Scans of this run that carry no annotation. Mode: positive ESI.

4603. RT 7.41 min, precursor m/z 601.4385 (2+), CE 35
372.4619	13
221.1376	26
206.4597	12
205.3431	12
177.1118	35
173.4671	21
173.4581	94
152.3963	12
146.2665	10
137.3474	10
134.9880	10
133.9634	14
133.0855	100
111.1162	10

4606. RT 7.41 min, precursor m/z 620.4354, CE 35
620.4403	100
603.4092	25
348.6898	6
317.7557	6
277.2158	22
239.1480	17
233.1897	19
227.2005	17
177.1115	9
165.0908	9
133.0856	28
131.0699	7
121.0645	9
89.0594	36

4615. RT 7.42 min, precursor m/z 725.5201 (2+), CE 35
1415.1582	7
1264.4435	7
871.1804	7
725.5300	8
692.1172	6
677.0599	6
385.3689	7
328.2866	6
236.1485	12
236.0711	6
221.1378	16
177.1117	26
173.4616	100
133.0855	60

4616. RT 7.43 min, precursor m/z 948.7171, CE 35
932.6951	100
473.0918	58
394.0375	65
320.3366	52
238.2581	52
175.8770	56
134.0887	56
133.0855	79
107.9213	30
103.0818	32

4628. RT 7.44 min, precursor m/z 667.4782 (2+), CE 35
1298.3693	21
669.5377	31
669.4191	25
512.9099	21
177.1120	29
173.4639	100
173.4548	39
147.3854	21
147.3763	21
147.3663	25
147.3559	52
147.3459	26
147.3366	22
133.0856	55

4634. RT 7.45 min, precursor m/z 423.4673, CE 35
423.4671	100
354.1560	1
242.1600	1
147.0632	1
109.8900	1
89.0593	1
85.1012	1
81.0872	1

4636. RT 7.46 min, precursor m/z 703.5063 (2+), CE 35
1031.8442	1
705.6105	4
705.5394	3
705.4834	2
564.5050	100
563.5020	8
546.5247	1
427.2198	1
300.2611	1
255.4324	1
177.1118	1
173.4594	12
135.1166	1
133.0854	4

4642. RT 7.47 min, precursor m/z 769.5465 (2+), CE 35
1081.7953	10
769.5414	17
761.5321	17
393.7119	10
385.3677	13
243.1506	16
221.1383	16
207.6385	9
199.1255	9
177.1115	48
175.0958	11
173.4675	20
173.4581	95
133.0854	100

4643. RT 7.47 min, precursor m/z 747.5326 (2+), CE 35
749.6055	11
749.0336	8
740.5219	8
731.5461	8
563.5033	7
365.8778	6
221.1383	6
198.0889	14
184.0729	100
177.1118	16
173.4662	35
173.4564	42
133.0855	54
131.0704	6

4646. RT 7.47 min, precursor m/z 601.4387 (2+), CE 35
965.7142	20
585.4476	18
370.3554	54
369.3516	17
221.6393	21
221.1381	18
177.1118	42
173.4653	44
173.4556	38
147.3813	18
147.3616	42
147.3508	21
133.0855	100
117.0905	19

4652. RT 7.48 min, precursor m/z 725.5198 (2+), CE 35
1170.8562	16
727.6152	42
718.5070	18
718.0100	27
709.6133	20
221.1376	31
177.1116	35
173.4656	29
173.4565	43
147.3763	17
147.3574	31
147.3474	16
134.0888	16
133.0854	100

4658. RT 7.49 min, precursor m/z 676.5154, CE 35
676.5142	41
658.5546	2
535.5079	6
510.2701	2
353.2372	2
345.1934	3
282.2789	3
154.1910	2
146.1415	2
136.0614	100
133.0854	3
89.0595	3

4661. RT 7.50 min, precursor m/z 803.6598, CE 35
803.6619	91
559.4800	100
531.4857	95
451.2148	55
357.8656	49
353.7657	50
304.6685	54
273.1251	50
245.1859	94
220.8367	46
162.8313	39
162.0548	44
118.0493	32
112.9750	32

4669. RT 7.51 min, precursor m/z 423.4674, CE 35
423.4669	100
388.7065	1
378.3280	2
371.3987	1
278.2341	1
269.7506	1
244.1143	1
210.1312	1

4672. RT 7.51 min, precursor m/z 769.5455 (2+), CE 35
1180.7314	14
769.5443	33
761.5339	20
441.5768	13
341.3419	17
309.1902	13
229.6512	14
221.1377	35
199.1250	17
177.1117	66
175.0960	13
173.4642	100
173.4546	36
133.0855	96

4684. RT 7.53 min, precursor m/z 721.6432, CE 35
721.6442	100
414.2137	2
411.3587	4
380.3154	4
352.2849	23
307.8032	2
225.9032	2
191.1283	2
128.0794	2
116.0707	6
93.9720	2

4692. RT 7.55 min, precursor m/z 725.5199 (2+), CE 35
783.5894	11
455.0984	12
344.4697	10
221.1376	13
190.4135	10
177.1117	28
173.7950	10
173.4651	100
173.4556	76
161.0017	9
157.9392	9
138.1842	8
133.0855	46

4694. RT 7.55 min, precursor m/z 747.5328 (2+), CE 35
1173.9197	10
995.5458	10
749.5899	12
731.5420	12
579.5295	11
184.0729	100
177.1120	16
173.4654	29
173.4561	32
147.3742	16
147.3651	18
147.3549	25
147.3354	10
133.0854	51

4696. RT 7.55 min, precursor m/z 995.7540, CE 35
995.7437	92
978.0016	98
944.6522	83
724.8851	87
534.5958	100
376.3731	97
374.8571	80
201.0748	74
113.1474	45
109.8955	52
106.0668	52

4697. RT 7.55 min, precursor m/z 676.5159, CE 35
676.5135	44
658.5576	4
655.3057	2
647.0049	2
594.5708	3
546.2314	2
452.4259	2
345.1897	2
136.0613	100
120.9975	3
82.9282	2

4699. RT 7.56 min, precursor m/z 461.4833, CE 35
461.4825	100
177.1117	1
138.9130	1
133.0853	1
89.0593	2
71.0853	1

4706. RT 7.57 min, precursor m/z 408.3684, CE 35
295.8113	37
195.1222	100
133.0858	49
103.0385	59
90.9764	39
89.0596	75
71.0853	35

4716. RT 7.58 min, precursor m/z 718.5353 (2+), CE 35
1307.4829	2
728.6965	2
718.5264	7
603.5323	14
577.5175	100
455.5485	2
339.2890	2
335.0164	2
295.9558	2
231.8896	1
184.0729	2
173.4637	17
173.4544	4
133.0856	2

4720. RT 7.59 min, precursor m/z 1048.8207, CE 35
1048.8190	24
763.7335	4
649.0806	5
632.4361	5
544.7072	4
454.4489	4
373.2888	4
309.2783	100
299.8380	4
280.8520	4
207.8314	4
166.1600	4
164.8611	3
144.9986	3

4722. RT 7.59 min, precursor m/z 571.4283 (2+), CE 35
1138.5990	9
1088.9186	9
1058.4365	8
573.3629	36
555.4359	25
464.0509	8
373.2336	12
372.2308	13
371.2274	19
350.7632	8
177.1117	30
173.4622	100
134.0888	9
133.0855	63

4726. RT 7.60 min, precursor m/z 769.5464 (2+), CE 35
1213.8733	12
1168.8463	14
769.5444	24
761.5336	22
385.3676	14
341.3414	16
309.1901	12
265.1652	11
221.1380	29
199.1250	13
177.1118	46
173.4655	35
173.4557	34
133.0855	100

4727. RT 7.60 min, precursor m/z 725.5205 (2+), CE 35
1301.9377	11
1125.8290	12
1093.6742	10
1081.7903	12
1049.6531	10
764.4170	11
717.5076	14
675.5783	9
385.3684	13
353.2159	16
221.1380	16
177.1116	32
173.4596	100
133.0855	98

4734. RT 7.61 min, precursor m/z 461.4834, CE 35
461.4827	100
223.9649	1
156.8010	1
133.0855	1
125.1136	1
89.0594	3
71.0852	1

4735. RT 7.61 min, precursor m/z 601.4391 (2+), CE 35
1133.4452	15
603.5784	41
603.3647	17
569.0319	15
417.2599	16
415.2542	15
322.3113	14
314.1879	14
221.1381	17
177.1118	20
173.4647	100
173.4551	48
134.0891	21
133.0855	77

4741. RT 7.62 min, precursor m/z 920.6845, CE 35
904.6635	89
735.4658	75
568.8148	67
237.9401	61
207.2507	48
151.0584	50
133.0856	100
120.8354	35
114.1482	47
107.8690	34

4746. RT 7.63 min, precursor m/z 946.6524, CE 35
643.4142	53
602.2473	55
327.8084	60
206.7776	55
177.1120	77
138.1119	40
133.0856	100
128.1125	39
126.9517	39
122.9840	40
117.0906	36
108.9617	32
107.0676	30
100.8855	30

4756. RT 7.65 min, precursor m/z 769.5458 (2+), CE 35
1300.9318	12
1257.9026	13
1048.6423	10
1004.6230	13
769.5429	29
397.2450	11
341.3410	21
265.1646	12
221.1384	18
199.1246	13
177.1117	37
173.4671	25
173.4576	82
133.0855	100

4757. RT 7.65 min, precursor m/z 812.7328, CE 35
720.6844	46
702.6738	38
684.6602	5
672.6653	26
495.4392	5
329.3893	3
300.2886	13
282.2784	100
264.2679	13
252.2678	8
184.0729	20
109.1008	4
95.0849	3
89.0593	4

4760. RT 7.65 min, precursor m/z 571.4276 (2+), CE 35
573.3622	28
555.4370	62
383.3159	25
373.2329	27
371.2275	27
304.2818	30
177.1637	24
177.1119	34
173.4625	85
165.0908	33
147.3674	26
147.3568	43
134.0887	32
133.0854	100

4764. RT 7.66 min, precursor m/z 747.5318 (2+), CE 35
1210.4799	9
1063.0387	9
749.5847	10
731.5392	12
408.8206	9
350.1524	9
221.1378	10
184.0729	100
177.1116	23
173.4679	13
173.4588	96
165.0905	15
134.0888	9
133.0854	36

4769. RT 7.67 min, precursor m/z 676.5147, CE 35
676.5135	73
345.1914	1
150.0771	100
89.0594	1

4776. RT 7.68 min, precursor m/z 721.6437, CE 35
721.6501	100
580.5320	3
566.5277	1
439.3926	4
380.3191	27
334.3107	1
282.2796	1
265.2532	1
184.0732	1
121.1015	1
116.0711	6
109.1015	1
97.1012	2
83.0856	1

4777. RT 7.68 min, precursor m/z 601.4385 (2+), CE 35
768.4575	16
585.4459	21
417.2591	17
411.0596	14
308.7668	13
297.4440	13
243.6537	17
221.1383	33
177.1118	48
173.4651	100
173.4556	81
134.0888	17
133.0855	90
117.0906	16

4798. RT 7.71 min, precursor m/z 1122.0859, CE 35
840.5007	8
592.6669	8
562.7427	8
546.7599	8
521.5115	39
520.5080	53
282.2785	12
265.2708	27
264.2679	100
194.9752	6
158.1730	5
141.0975	7
130.8782	5
110.0459	6

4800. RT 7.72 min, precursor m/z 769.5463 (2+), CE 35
1257.9060	11
1004.6189	11
960.5949	12
769.5475	19
761.5309	13
761.0319	12
341.3411	11
265.1646	11
229.6510	14
221.1383	22
199.1252	10
177.1117	55
173.4618	100
133.0855	100

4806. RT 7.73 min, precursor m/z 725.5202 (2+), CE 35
1048.6445	14
916.5616	11
725.5203	23
385.3680	12
353.2179	15
341.3411	19
243.1509	16
229.6512	17
221.1378	27
199.1254	11
177.1118	45
173.4645	96
173.4550	44
133.0855	100

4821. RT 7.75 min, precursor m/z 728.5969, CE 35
728.5895	7
711.5659	10
710.5977	27
548.5438	25
530.5328	11
284.2966	4
282.2808	9
264.2701	100
252.2700	9
236.2386	12
177.1122	4
133.0865	9
89.0601	13
85.1015	5

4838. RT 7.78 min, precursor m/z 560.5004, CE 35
560.5000	100
173.4596	4

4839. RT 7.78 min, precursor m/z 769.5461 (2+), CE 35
1300.9261	18
1213.8816	9
1168.8539	14
1004.6236	10
769.5446	39
761.5319	22
761.0290	14
385.3660	15
341.3412	17
221.1379	33
177.1118	54
173.4667	30
173.4570	64
133.0855	100

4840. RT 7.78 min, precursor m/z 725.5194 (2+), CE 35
914.2446	15
864.2718	18
727.6455	16
718.0116	21
709.5993	16
700.1136	15
551.2089	15
244.4903	16
221.1377	36
177.1119	41
173.4667	39
173.4574	93
134.0887	17
133.0855	100

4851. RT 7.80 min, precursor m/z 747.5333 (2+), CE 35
1082.7866	10
872.3775	10
749.6514	22
749.5338	12
749.0356	17
731.5381	11
501.4657	9
309.1896	11
184.0729	100
178.1152	10
177.1118	26
173.4632	80
134.0891	13
133.0855	79

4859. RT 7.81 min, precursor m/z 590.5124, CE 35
590.5097	100
444.6943	22
397.3289	23
348.7930	18
265.9154	28
195.1217	27
191.9389	21
117.9708	18
89.0594	32

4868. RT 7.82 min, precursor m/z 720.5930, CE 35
720.5866	64
603.7237	38
591.4755	37
579.5264	54
570.5248	45
565.5217	52
248.1682	35
184.0740	100
89.0598	55

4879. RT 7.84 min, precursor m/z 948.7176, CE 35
932.6960	70
723.5793	31
619.5903	29
367.8285	30
256.8446	26
181.9042	26
177.1116	49
133.0855	100

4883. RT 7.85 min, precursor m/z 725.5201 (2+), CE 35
1125.8334	10
873.5439	12
718.0094	12
717.5056	15
685.4337	50
385.3682	16
367.3358	36
353.2156	11
221.1378	22
177.1117	61
173.4595	37
147.3624	13
134.0887	13
133.0855	100

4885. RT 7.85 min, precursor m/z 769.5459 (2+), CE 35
1389.9653	10
1345.9534	14
1257.9036	14
769.5463	27
761.5319	17
761.0320	12
385.3684	11
341.3410	24
221.1378	21
177.1118	52
173.4637	73
173.4542	17
133.0855	100
131.0700	10

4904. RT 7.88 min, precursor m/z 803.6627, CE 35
803.6735	4
723.6472	3
685.4354	5
519.7678	2
359.3049	2
286.8266	2
185.0798	2
184.0730	100
160.9939	2
139.1230	2
138.8588	2
124.9994	4
122.0016	1
115.0890	2

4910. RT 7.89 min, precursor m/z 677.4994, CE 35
677.4946	3
383.3318	3
151.0612	100
110.0345	2

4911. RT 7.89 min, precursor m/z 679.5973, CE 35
679.6002	21
663.4520	70
607.3890	54
551.3275	54
504.2757	20
495.2659	100
439.2030	23
383.1412	34
348.8291	17
207.9361	18
202.8171	15
181.8352	16

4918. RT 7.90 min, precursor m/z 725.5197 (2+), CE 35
963.5675	3
727.6239	4
727.0248	4
686.4371	73
685.4339	100
666.4667	3
488.3927	3
312.1759	3
236.1479	3
221.1376	4
177.1117	8
173.4645	22
173.4549	10
133.0854	14

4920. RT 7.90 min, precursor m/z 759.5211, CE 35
668.8882	3
318.0772	3
273.8614	2
249.1701	2
235.1606	3
184.0728	12
155.0774	2
132.1257	2
130.0184	2
126.9357	2
122.8825	2
97.0757	100
85.0469	1

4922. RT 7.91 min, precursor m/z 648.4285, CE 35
501.7475	100
500.0819	89
473.5443	87
441.7440	87
405.4379	91
318.8947	78
276.8461	98
249.1405	82
169.1414	84
112.1183	89
99.1110	86

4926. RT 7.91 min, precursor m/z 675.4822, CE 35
672.3711	71
528.6055	52
507.3166	51
451.2378	63
412.3346	49
404.8495	63
330.0723	51
311.3047	57
301.2112	52
89.0593	100

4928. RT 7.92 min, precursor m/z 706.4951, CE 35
663.4580	73
663.3596	2
607.3949	54
565.5223	9
551.3318	45
495.2693	100
495.2245	2
495.2052	2
439.2062	54
439.1702	1
439.1534	1
383.1438	34
327.0801	15
115.0871	1

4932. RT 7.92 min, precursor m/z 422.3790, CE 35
422.3781	100
377.3266	1
326.3789	1
293.2100	1
214.0334	1
195.1222	1
179.8395	1
165.9553	1
133.0858	1
122.0088	1
89.0594	2
88.9546	1
87.0437	1
85.1011	1

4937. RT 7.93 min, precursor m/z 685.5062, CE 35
173.4660	69
173.4566	100

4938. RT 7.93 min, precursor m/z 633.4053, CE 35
541.9877	88
501.0273	98
299.9157	81
263.0405	83
155.1801	76
115.0864	100
114.0458	87
83.8945	89

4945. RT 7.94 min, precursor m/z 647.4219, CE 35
542.3741	39
419.4835	35
365.0568	34
96.8795	39
89.0595	100

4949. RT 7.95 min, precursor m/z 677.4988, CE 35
677.4918	4
383.3312	1
151.0612	100
110.0346	2

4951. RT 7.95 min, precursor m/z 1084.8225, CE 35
422.3780	100

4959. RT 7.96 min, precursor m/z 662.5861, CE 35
662.5858	100
607.3898	20
551.3274	31
545.1053	10
503.0579	10
495.2659	52
439.2027	35
398.0032	9
383.1400	17
327.0772	21
283.2621	10
143.8196	9
104.0504	9
98.0028	10

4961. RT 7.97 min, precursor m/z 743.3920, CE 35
685.4347	100
635.8051	4
429.3717	4
345.2032	4
230.7569	3
220.1846	4
186.1561	4
165.0900	3
142.0342	4
140.1459	3
131.8342	3
129.8861	3
124.0676	2
100.0303	2

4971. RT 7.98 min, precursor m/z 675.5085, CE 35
525.2635	61
305.2810	59
254.2060	66
254.1512	61
165.1080	53
131.8636	52
99.1277	47
92.9548	54
89.0594	100

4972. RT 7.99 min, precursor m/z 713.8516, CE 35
668.4731	100
645.2418	68
514.9662	61
304.6982	53
158.9954	57
133.0866	70
120.9751	57
89.0600	95

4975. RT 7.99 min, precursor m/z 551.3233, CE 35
435.8181	39
272.2011	37
154.8591	33
133.0854	63
107.8775	31
89.0595	100

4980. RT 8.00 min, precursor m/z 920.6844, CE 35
478.3979	40
456.3567	35
326.7196	36
323.0174	39
276.7349	32
260.1131	31
258.0973	100
164.1520	26
146.9922	26
144.1688	26
133.0855	68
123.9632	25
101.0422	23

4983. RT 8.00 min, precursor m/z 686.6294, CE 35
173.0803	69
133.0853	83
113.0591	100
89.0594	72

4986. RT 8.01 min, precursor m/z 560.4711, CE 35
486.4417	91
478.3435	95
414.1686	99
376.7813	85
259.2729	100

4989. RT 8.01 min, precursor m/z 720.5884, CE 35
720.5977	71
584.1370	12
579.5388	12
569.9184	11
288.1292	9
184.0743	100
133.0863	14
125.0003	13
96.0808	9

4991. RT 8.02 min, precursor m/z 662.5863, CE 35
662.5864	100
617.5972	10
615.8870	2
607.3883	2
551.3282	3
495.2646	4
471.6782	2
457.2830	1
439.2031	2
383.1419	2
353.3524	4
336.3258	6
327.0771	2
177.7967	1

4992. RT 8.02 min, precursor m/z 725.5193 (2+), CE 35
727.6256	100
686.4384	46
685.4351	73
488.3951	55
474.3787	64
470.3846	14
456.3684	25
429.3726	28
236.1488	82
221.1376	16
177.1119	20
173.4604	96
165.0909	14
133.0855	58

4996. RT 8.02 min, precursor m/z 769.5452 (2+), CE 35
1305.2120	9
961.5991	10
890.3134	9
810.5070	9
769.5410	12
761.5369	8
519.9577	8
385.3682	14
371.2265	9
341.3419	12
221.1378	23
177.1118	37
173.4611	100
133.0855	69

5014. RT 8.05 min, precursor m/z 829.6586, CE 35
829.6487	68
374.9214	22
349.1090	18
299.1269	24
207.0597	18
184.0730	100
126.0859	12
122.0610	12
100.8749	11
88.9176	9

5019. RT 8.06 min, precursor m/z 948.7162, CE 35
932.6927	52
508.2100	36
448.5007	33
322.0182	29
177.1115	35
152.8315	27
133.0856	100
127.9774	20
102.0094	21

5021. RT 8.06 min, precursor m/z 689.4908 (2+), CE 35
1147.4613	10
1069.8696	12
931.4221	12
617.5904	11
549.5244	17
505.3138	13
301.3036	11
279.7977	11
278.8051	10
221.1376	11
177.1120	20
173.4598	100
134.0889	14
133.0856	58

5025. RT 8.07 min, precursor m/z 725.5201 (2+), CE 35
621.0908	11
488.3964	17
474.3813	17
385.3682	14
341.3418	14
236.1496	16
221.1384	27
199.1250	15
177.1120	54
173.4645	91
173.4550	38
134.0891	13
133.0856	100
131.0702	11

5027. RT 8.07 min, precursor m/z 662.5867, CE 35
662.5864	100
617.5976	8
551.3284	1
495.2656	1
353.3524	4
336.3256	4

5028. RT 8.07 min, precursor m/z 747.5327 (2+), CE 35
740.0237	9
731.5398	12
661.5382	11
579.5321	13
341.3418	10
313.2726	13
309.1904	9
282.2786	28
221.1383	16
184.0725	9
177.1117	25
173.4621	100
134.0889	11
133.0855	57

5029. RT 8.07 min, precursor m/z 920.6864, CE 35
904.6609	62
453.1813	45
336.9728	48
133.0856	100
119.0856	35
110.0033	33
109.1187	27

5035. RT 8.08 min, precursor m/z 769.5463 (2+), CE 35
769.5454	28
761.5358	12
385.3680	18
341.3414	16
309.1899	9
283.1744	9
265.1639	10
221.1380	21
199.1247	14
177.1118	50
173.4583	25
147.3602	13
147.3503	8
133.0855	100

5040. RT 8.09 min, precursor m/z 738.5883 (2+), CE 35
1036.7454	14
922.7920	14
500.3944	31
452.9653	14
357.5698	13
327.0768	15
323.2943	24
282.2902	13
236.1484	25
234.6475	14
211.2979	13
173.4653	100
173.4557	78
133.0856	18

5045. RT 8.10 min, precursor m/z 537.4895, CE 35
310.3089	3
299.3051	21
282.2784	100
281.2944	25
265.2524	3
254.2472	4
237.2206	3
220.8188	2
177.1117	3
137.9811	2
133.0856	5
121.9834	2
89.0593	4
81.8832	2

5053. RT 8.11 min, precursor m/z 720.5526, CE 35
618.4682	2
579.5378	100
428.0889	1
421.3424	2
299.2595	3
268.2648	2
251.2737	1
123.1170	3
109.1015	4
97.1014	3
95.0857	3
85.1013	2

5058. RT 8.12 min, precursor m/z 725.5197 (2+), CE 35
1418.6511	13
1214.8777	13
727.6240	33
718.0082	13
488.3937	28
474.3781	15
429.3738	15
252.6674	13
236.1488	53
221.1375	23
203.0794	12
177.1117	38
173.4594	100
133.0856	72

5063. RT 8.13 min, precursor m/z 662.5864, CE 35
662.5860	100
617.5963	5
495.2653	1
353.3523	3
343.2164	1
339.0441	1
336.3253	4
287.0800	1
219.1676	1
89.0595	1

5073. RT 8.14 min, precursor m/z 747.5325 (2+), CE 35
749.5347	4
749.0367	4
731.5428	3
380.2561	15
369.3514	4
356.6438	3
283.2823	6
282.2784	100
273.6779	2
184.0727	5
177.1118	8
173.4608	27
134.0888	3
133.0854	16

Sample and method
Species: Homo sapiens
MS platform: Obitrap ID-X Tribrid
Method: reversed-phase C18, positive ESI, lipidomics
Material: tibial bone
Clinical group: deceased body donor
Time: 219 days post-mortem
Decomposition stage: Skeletonised
Title: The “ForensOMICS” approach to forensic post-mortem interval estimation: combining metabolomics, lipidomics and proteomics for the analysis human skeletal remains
